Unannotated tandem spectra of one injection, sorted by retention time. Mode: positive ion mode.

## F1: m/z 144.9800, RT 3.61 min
m/z	I(rel)
52.926	1
62.929	16
80.940	2
91.912	2
103.955	15
120.965	7
121.966	100
144.982	2

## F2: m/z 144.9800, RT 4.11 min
m/z	I(rel)
62.929	20
103.956	6
120.965	12
121.966	100

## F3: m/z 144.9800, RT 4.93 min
m/z	I(rel)
62.929	21
103.956	15
120.965	7
121.966	100
144.982	3

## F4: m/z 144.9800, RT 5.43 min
m/z	I(rel)
62.929	18
103.955	11
120.965	2
121.966	100
123.074	1
144.982	2

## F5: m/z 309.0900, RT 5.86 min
m/z	I(rel)
67.068	4
73.888	3
157.172	5
221.848	4
227.035	9
228.020	8
229.015	18
268.061	100
281.946	5
309.089	7

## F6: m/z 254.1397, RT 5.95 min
m/z	I(rel)
52.015	5
60.045	7
80.948	27
122.906	6
172.088	7
208.884	10
220.885	8
231.900	13
254.140	100

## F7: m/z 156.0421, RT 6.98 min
m/z	I(rel)
58.002	4
66.086	4
72.937	41
74.097	20
90.948	9
113.963	46
114.965	9
115.964	9
131.974	21
132.976	8
156.042	100

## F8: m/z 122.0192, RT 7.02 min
m/z	I(rel)
58.971	1
60.987	1
62.929	5
72.937	13
78.997	4
80.945	2
90.948	4
97.008	23
99.003	3
103.955	1
104.009	2
113.964	1
116.966	7
122.019	100

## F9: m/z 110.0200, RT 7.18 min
m/z	I(rel)
57.928	7
65.991	5
69.934	12
72.937	11
77.999	7
87.004	100
96.009	10

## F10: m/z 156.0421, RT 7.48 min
m/z	I(rel)
63.054	4
72.937	41
73.938	5
74.097	17
90.948	10
113.964	40
114.964	11
115.033	5
115.964	8
130.062	8
131.974	24
132.959	4
132.975	4
134.012	7
137.051	5
156.042	100

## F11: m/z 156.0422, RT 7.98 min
m/z	I(rel)
68.956	3
72.937	25
73.938	5
74.097	16
97.969	4
101.018	3
113.963	30
115.964	6
130.063	4
131.974	7
156.042	100

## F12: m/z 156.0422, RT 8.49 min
m/z	I(rel)
72.937	21
74.097	29
90.948	7
113.964	33
114.913	4
115.964	6
130.063	5
131.974	4
156.042	100

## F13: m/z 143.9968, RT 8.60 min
m/z	I(rel)
84.960	100
97.008	9
102.971	17
120.024	18
120.981	5
121.966	10
122.019	54

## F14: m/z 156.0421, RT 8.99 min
m/z	I(rel)
64.079	4
72.937	22
73.938	4
74.097	15
77.967	4
113.963	28
115.964	5
130.062	4
131.974	8
138.172	4
156.042	100

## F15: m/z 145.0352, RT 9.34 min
m/z	I(rel)
51.028	2
84.960	11
97.007	4
99.906	2
117.960	2
121.966	13
122.019	100
138.092	2

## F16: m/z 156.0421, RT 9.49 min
m/z	I(rel)
56.053	5
57.917	6
66.994	4
72.937	24
73.938	4
74.097	25
90.948	9
113.964	20
114.965	5
115.964	8
127.995	4
130.063	6
131.974	6
156.042	100

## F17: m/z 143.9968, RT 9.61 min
m/z	I(rel)
56.014	2
56.059	2
59.063	2
60.889	2
64.944	2
64.991	2
84.960	100
97.008	5
102.970	21
120.023	16
120.981	9
121.966	4
122.019	42

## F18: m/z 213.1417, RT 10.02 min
m/z	I(rel)
59.057	6
64.043	6
129.048	14
145.043	35
149.940	9
195.131	13
213.142	100

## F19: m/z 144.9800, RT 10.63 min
m/z	I(rel)
62.929	22
80.940	1
103.956	14
121.966	100
144.982	2

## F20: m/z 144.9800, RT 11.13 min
m/z	I(rel)
62.929	20
103.053	2
103.956	11
121.966	100

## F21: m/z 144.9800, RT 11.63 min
m/z	I(rel)
53.038	3
62.929	17
103.956	18
111.130	4
121.966	100
124.902	5
128.958	4

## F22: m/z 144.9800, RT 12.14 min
m/z	I(rel)
62.930	23
103.956	14
120.965	4
121.966	100
136.125	2

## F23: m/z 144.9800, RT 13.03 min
m/z	I(rel)
62.929	17
103.956	12
120.965	9
121.966	100

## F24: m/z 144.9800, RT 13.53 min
m/z	I(rel)
62.929	18
103.956	16
120.964	1
121.966	100
144.982	2

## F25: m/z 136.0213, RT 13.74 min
m/z	I(rel)
54.034	3
63.983	2
82.065	2
84.109	2
94.040	3
94.065	4
96.056	2
108.056	2
108.081	3
109.077	3
136.022	100

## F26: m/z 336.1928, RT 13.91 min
m/z	I(rel)
63.982	6
65.895	6
80.948	8
213.113	11
218.187	8
218.869	12
336.192	100

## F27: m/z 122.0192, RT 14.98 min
m/z	I(rel)
55.935	1
60.987	1
62.929	6
72.938	14
78.997	4
90.948	6
97.008	24
99.003	2
104.008	3
108.958	1
113.964	1
116.966	9
117.958	1
122.019	100

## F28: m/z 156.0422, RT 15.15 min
m/z	I(rel)
72.937	44
74.097	18
74.938	7
90.948	8
113.964	29
114.965	8
115.964	11
130.063	7
131.974	19
142.967	10
156.042	100

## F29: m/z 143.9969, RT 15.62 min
m/z	I(rel)
84.960	100
97.008	10
102.948	3
102.970	20
120.023	11
120.981	11
121.967	6
122.019	51

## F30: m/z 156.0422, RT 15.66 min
m/z	I(rel)
72.937	28
74.097	19
113.964	41
115.964	10
130.063	5
131.975	18
145.179	5
156.042	100

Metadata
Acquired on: Q Exactive
Run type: blank
Method: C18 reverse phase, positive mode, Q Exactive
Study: ONR Primary - Stool
